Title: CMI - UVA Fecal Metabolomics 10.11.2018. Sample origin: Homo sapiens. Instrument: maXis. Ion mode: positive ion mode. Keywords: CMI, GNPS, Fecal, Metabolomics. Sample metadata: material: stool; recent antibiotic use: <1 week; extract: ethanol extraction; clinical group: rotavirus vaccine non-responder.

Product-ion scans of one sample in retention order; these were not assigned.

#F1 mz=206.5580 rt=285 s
MAIN PEAKS [over 25%] | 105.0337
OTHER PEAKS [up to 25%] | 197.0111 195.0495 179.9722 178.9995 167.9702 136.9547 101.0502 97.0678 77.0406

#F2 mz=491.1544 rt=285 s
MAIN PEAKS [over 25%] | 334.0970
OTHER PEAKS [up to 25%] | 335.0995 215.0244 197.0138 179.0031 160.9905 149.0598 105.0334

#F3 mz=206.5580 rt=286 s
MAIN PEAKS [over 25%] | 197.0127 160.9915 105.0329
OTHER PEAKS [up to 25%] | 178.9955 164.9424 145.0143 137.0524 136.1175 100.0188 83.0490

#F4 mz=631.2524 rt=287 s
MAIN PEAKS [over 25%] | 338.1096 337.1069 317.1399
OTHER PEAKS [up to 25%] | 629.3934 318.1401 304.0852 125.1284 124.0858 87.0484 79.0544

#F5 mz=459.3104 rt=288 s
MAIN PEAKS [over 25%] | 353.2487 335.2395 231.1757 199.1494 197.1382 195.1154 192.1130
OTHER PEAKS [up to 25%] | 371.2573 179.0061 149.0612

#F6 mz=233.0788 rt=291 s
MAIN PEAKS [over 25%] | 233.0812
OTHER PEAKS [up to 25%] | 207.0974 187.1495 162.0931 144.9567 123.0453 105.0374 99.0421 97.0228 83.0854

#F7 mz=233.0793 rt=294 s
MAIN PEAKS [over 25%] | 233.0811
OTHER PEAKS [up to 25%] | 214.2693 212.0744 211.1148 160.0973 149.9454 141.0252 135.0284 105.0369 82.0617

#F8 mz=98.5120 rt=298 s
MAIN PEAKS [over 25%] | 96.0107 90.9483 88.0032 87.0032

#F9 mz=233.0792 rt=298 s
MAIN PEAKS [over 25%] | 233.0815
OTHER PEAKS [up to 25%] | 225.0408 193.0894 158.0915 153.9894 133.0998 121.1019 120.0775 102.0253 101.0246

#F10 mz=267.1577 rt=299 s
MAIN PEAKS [over 25%] | 267.1599
OTHER PEAKS [up to 25%] | 265.1731 252.9260 247.1215 215.0216 166.1285 149.0132 112.9900 105.0685 99.0794

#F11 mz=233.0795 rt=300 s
MAIN PEAKS [over 25%] | 233.0814 101.0249
OTHER PEAKS [up to 25%] | 204.1345 197.0078 171.1067 162.0053 161.1319 122.0152 111.1110 105.0350

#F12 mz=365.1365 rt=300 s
MAIN PEAKS [over 25%] | 365.1394
OTHER PEAKS [up to 25%] | 363.2502 363.2021 341.1325 263.1335 251.1304 228.9803 196.1156 149.0190 145.0531

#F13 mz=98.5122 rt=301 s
MAIN PEAKS [over 25%] | 94.0271 90.9459 88.0032 87.0039 86.9407 86.0178 82.9935
OTHER PEAKS [up to 25%] | 96.0091

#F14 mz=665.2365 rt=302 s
MAIN PEAKS [over 25%] | 351.1211 337.1066
OTHER PEAKS [up to 25%] | 397.1240 352.1250 338.1071 337.0557 262.1133 247.1507 189.0452 149.0922

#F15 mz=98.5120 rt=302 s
MAIN PEAKS [over 25%] | 96.0084 89.9407 88.0227 87.0045 83.0103

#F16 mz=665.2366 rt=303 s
MAIN PEAKS [over 25%] | 351.1219 337.1081
OTHER PEAKS [up to 25%] | 407.0580 352.1235 338.1088 221.1440 133.0869 93.0692 89.0580 87.0475

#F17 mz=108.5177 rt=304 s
MAIN PEAKS [over 25%] | 96.0067 87.0031
OTHER PEAKS [up to 25%] | 99.0048 98.0116 97.9558 94.0302 86.0077 81.9386 77.9996

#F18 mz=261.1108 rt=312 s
MAIN PEAKS [over 25%] | 261.1136
OTHER PEAKS [up to 25%] | 242.1597 217.0732 197.0767 189.1645 183.0359 170.8612 86.0958 83.0463 79.0529

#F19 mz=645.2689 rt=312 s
MAIN PEAKS [over 25%] | 337.1069 331.1538
OTHER PEAKS [up to 25%] | 383.1566 338.1092 332.1522 317.1719 239.1397 149.0624 131.0883 80.0563

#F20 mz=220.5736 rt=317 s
MAIN PEAKS [over 25%] | 215.0231 105.0328
OTHER PEAKS [up to 25%] | 209.0254 203.0687 184.0063 160.9943 145.0587 135.0062 106.0368 83.0489

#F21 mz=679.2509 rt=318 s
MAIN PEAKS [over 25%] | 365.1370 337.1076
OTHER PEAKS [up to 25%] | 367.1376 366.1396 338.1101 105.0326

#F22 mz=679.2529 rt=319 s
MAIN PEAKS [over 25%] | 365.1353 337.1042
OTHER PEAKS [up to 25%] | 676.3495 548.1031 367.1637 366.1470 363.2147 338.1109 324.8818 293.0382

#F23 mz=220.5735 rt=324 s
MAIN PEAKS [over 25%] | 215.0230 197.0170 105.0336
OTHER PEAKS [up to 25%] | 188.0891 179.0081 169.2016 163.0755 160.9903 106.0370 77.0402

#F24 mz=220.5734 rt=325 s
MAIN PEAKS [over 25%] | 105.0335
OTHER PEAKS [up to 25%] | 215.0255 209.0659 197.0106 180.0052 179.0046 167.0720 161.0985 160.9898 106.0372

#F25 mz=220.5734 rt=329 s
MAIN PEAKS [over 25%] | 215.0237 105.0330 81.0323
OTHER PEAKS [up to 25%] | 197.0127 179.0016 165.9944 163.0758 160.9909 126.9818 77.0373

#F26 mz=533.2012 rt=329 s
MAIN PEAKS [over 25%] | 362.1284 163.0755 105.0332
OTHER PEAKS [up to 25%] | 503.1413 399.1161 363.1331 301.1097 197.0124 179.0024 160.9918

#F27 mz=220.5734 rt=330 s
MAIN PEAKS [over 25%] | 215.0212 105.0335
OTHER PEAKS [up to 25%] | 198.0147 197.0120 179.0032 167.0347 163.0740 160.9943 128.9627 106.0355

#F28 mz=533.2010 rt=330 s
MAIN PEAKS [over 25%] | 362.1284 105.0334
OTHER PEAKS [up to 25%] | 521.1449 503.1379 363.1329 301.1108 215.0234 197.0130 163.0759 160.9905

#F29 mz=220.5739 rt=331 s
MAIN PEAKS [over 25%] | 105.0336
OTHER PEAKS [up to 25%] | 218.0743 215.0277 199.0170 197.0105 179.0042 163.0726 160.9921 139.9247 106.0313

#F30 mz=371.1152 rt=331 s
MAIN PEAKS [over 25%] | 163.0767 105.0334
OTHER PEAKS [up to 25%] | 355.2645 341.0303 315.1446 179.0007 123.0425 106.0360 105.0111 95.0512

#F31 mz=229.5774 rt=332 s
MAIN PEAKS [over 25%] | 179.0020 105.0334
OTHER PEAKS [up to 25%] | 215.0231 205.0033 197.0142 190.0453 162.1086 160.9934 117.0019 105.0608

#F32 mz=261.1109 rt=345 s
MAIN PEAKS [over 25%] | 261.1143
OTHER PEAKS [up to 25%] | 255.0316 245.0947 229.0709 216.9997 215.0192 144.9612 139.8750 98.9749 97.0677

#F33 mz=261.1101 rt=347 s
MAIN PEAKS [over 25%] | 261.1084
OTHER PEAKS [up to 25%] | 205.0442 202.8717 193.1636 177.0172 173.0431 165.0039 160.0036 158.0936 85.1015

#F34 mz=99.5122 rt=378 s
MAIN PEAKS [over 25%] | 97.0105
OTHER PEAKS [up to 25%] | 98.0081 96.0321 88.0231 88.0042 87.0056 84.9477

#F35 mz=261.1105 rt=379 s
MAIN PEAKS [over 25%] | 261.1120
OTHER PEAKS [up to 25%] | 233.9013 222.0171 178.0771 142.9670 135.1223 127.9672 119.0864 110.9763 81.0690

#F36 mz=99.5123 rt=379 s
MAIN PEAKS [over 25%] | 97.0107
OTHER PEAKS [up to 25%] | 97.9982 96.0314 96.0102 88.0042 87.0045 79.9954 78.9957 76.0170

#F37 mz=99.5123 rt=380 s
MAIN PEAKS [over 25%] | 97.0108
OTHER PEAKS [up to 25%] | 98.0081 88.1024 88.0003 79.0002

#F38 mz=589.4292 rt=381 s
MAIN PEAKS [over 25%] | 589.4290
OTHER PEAKS [up to 25%] | 587.4097 472.7938 422.1967 199.0955 189.9210 186.0581 179.1817 152.0773 133.0853

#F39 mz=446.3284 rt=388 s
MAIN PEAKS [over 25%] | 444.3412 443.3358 182.0830 165.0537 136.0750
OTHER PEAKS [up to 25%] | 183.0856 147.0459 123.0444 119.0479 95.0870

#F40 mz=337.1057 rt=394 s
MAIN PEAKS [over 25%] | 337.1076 335.2571
OTHER PEAKS [up to 25%] | 246.0000 201.0104 185.0038

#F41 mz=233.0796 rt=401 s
MAIN PEAKS [over 25%] | 233.0786 208.0121
OTHER PEAKS [up to 25%] | 226.8610 197.0103 190.0033 169.9770 168.9951 157.9765 131.0089 95.0842

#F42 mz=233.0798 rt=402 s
MAIN PEAKS [over 25%] | 233.0817 190.0041 115.9662
OTHER PEAKS [up to 25%] | 205.9957 186.0072 178.0887 159.9976 126.9686 86.1009 82.0779

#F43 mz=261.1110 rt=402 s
MAIN PEAKS [over 25%] | 261.1128
OTHER PEAKS [up to 25%] | 259.1626 258.8749 249.9612 246.9154 237.0150 231.0495 221.8878 186.9462 90.0056

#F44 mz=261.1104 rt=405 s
MAIN PEAKS [over 25%] | 261.1123
OTHER PEAKS [up to 25%] | 252.8517 235.0864 233.0368 221.1589 203.1456 157.0182 149.0108 148.9638 95.0871

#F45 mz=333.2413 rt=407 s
MAIN PEAKS [over 25%] | 333.2441
OTHER PEAKS [up to 25%] | 308.9019 287.8810 244.0717 218.8887 150.0648 149.0592 148.9898 95.0843 95.0167

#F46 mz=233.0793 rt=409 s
MAIN PEAKS [over 25%] | 233.0804
OTHER PEAKS [up to 25%] | 213.0751 205.0517 193.9904 169.1230 161.0142 156.1047 122.0281 121.1014 96.9198

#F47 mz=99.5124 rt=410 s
MAIN PEAKS [over 25%] | 97.0096 88.0045
OTHER PEAKS [up to 25%] | 98.0016 81.0701 79.0008

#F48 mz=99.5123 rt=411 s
MAIN PEAKS [over 25%] | 97.0080 89.0023 88.0040
OTHER PEAKS [up to 25%] | 98.0073 97.0311 96.0087 83.9996 78.9975

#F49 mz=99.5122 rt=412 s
MAIN PEAKS [over 25%] | 98.0070 97.0101 88.0052
OTHER PEAKS [up to 25%] | 92.9461 89.0036 88.0621 87.0048 79.9990 78.9995 76.0182

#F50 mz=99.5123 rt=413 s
MAIN PEAKS [over 25%] | 98.0075 97.0096 88.0044
OTHER PEAKS [up to 25%] | 93.0016 89.0017 87.0024 79.0002

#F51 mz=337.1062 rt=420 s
MAIN PEAKS [over 25%] | 337.1078
OTHER PEAKS [up to 25%] | 309.8635 289.8669 231.0171 184.9823 167.9753 155.0453 153.0938 140.9607 97.1000

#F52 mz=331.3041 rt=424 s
MAIN PEAKS [over 25%] | 149.0612
OTHER PEAKS [up to 25%] | 289.1333 165.1181 149.0992 147.0808 131.0928 102.9635 100.0642 81.0726 77.0043

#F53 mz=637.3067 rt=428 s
MAIN PEAKS [over 25%] | 637.3083 635.3043 582.2498 581.2463 337.0263
OTHER PEAKS [up to 25%] | 470.0852 259.0318 242.9797 147.1186 91.0564

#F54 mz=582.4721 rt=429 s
MAIN PEAKS [over 25%] | 582.4774 368.3527 311.2948
OTHER PEAKS [up to 25%] | 369.3553 368.3205 312.3030 300.9264 123.1207 102.0888 81.0697

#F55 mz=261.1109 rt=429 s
MAIN PEAKS [over 25%] | 261.1126
OTHER PEAKS [up to 25%] | 252.9069 233.8965 206.0091 193.0309 189.1246 156.1010 147.0825 115.9650 101.0600

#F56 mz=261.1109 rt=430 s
MAIN PEAKS [over 25%] | 261.1129
OTHER PEAKS [up to 25%] | 251.9088 240.8874 228.8954 198.9933 196.8654 184.0079 133.9861 105.0283 97.0625

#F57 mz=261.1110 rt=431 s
MAIN PEAKS [over 25%] | 261.1110
OTHER PEAKS [up to 25%] | 259.1681 244.1160 237.1587 160.1243 122.1034 115.9655 109.1057 98.9616 95.0853

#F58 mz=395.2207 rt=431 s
MAIN PEAKS [over 25%] | 369.1902 367.1987 351.1872 349.1912 331.1788 313.1665 174.9935
OTHER PEAKS [up to 25%] | 173.0047 167.0363 156.9812

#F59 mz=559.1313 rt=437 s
MAIN PEAKS [over 25%] | 559.1371
OTHER PEAKS [up to 25%] | 373.1177 357.0829 311.1509 287.0028 285.0141 269.0023 213.1918 207.9973 200.1440

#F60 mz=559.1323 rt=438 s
MAIN PEAKS [over 25%] | 559.1298
OTHER PEAKS [up to 25%] | 346.8399 287.0027 270.9770 268.0012 253.9654 209.0290 179.9658 87.0399 84.9628
